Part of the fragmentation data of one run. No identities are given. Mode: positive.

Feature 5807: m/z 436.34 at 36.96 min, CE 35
'302.17' '0.03' / '365.06' '0.06' / '383.17' '0.04' / '388.44' '0.03' / '390.85' '1.00' / '391.63' '0.06' / '394.87' '0.09' / '419.28' '0.12' / '421.92' '0.10'

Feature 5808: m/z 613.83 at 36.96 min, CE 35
'169.10' '0.39' / '413.29' '0.49' / '550.36' '0.42' / '591.41' '1.00' / '595.88' '0.82' / '613.96' '0.10'

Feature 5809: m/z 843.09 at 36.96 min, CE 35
'581.71' '0.12' / '629.87' '0.27' / '640.66' '1.00' / '824.72' '0.29' / '828.80' '0.17'

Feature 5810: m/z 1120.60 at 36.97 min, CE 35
'762.40' '1.00' / '797.93' '0.40'

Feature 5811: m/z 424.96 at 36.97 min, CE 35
'376.23' '1.00' / '407.33' '1.00'

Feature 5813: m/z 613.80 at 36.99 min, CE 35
'554.44' '1.00'

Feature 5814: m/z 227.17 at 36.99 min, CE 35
'99.94' '0.03' / '167.14' '0.01' / '183.17' '0.01' / '191.20' '0.01' / '209.11' '1.00'

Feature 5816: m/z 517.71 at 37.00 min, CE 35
'401.36' '0.38' / '403.73' '0.53' / '427.92' '0.58' / '471.83' '1.00' / '489.26' '0.44' / '499.48' '0.99'

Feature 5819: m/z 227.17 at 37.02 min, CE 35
'100.01' '0.03' / '117.14' '0.01' / '209.13' '1.00'

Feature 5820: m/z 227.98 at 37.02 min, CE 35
'100.06' '0.06' / '186.88' '0.48' / '209.11' '1.00' / '210.18' '0.23'

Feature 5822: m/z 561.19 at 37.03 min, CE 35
'320.69' '0.31' / '339.02' '0.83' / '440.51' '1.00' / '515.26' '0.42' / '519.81' '0.84'

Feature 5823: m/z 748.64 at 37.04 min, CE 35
'330.61' '1.00' / '470.50' '0.71'

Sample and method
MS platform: LTQ-FT (Thermo Fisher Scientific)
Sample: a blank or control run
Data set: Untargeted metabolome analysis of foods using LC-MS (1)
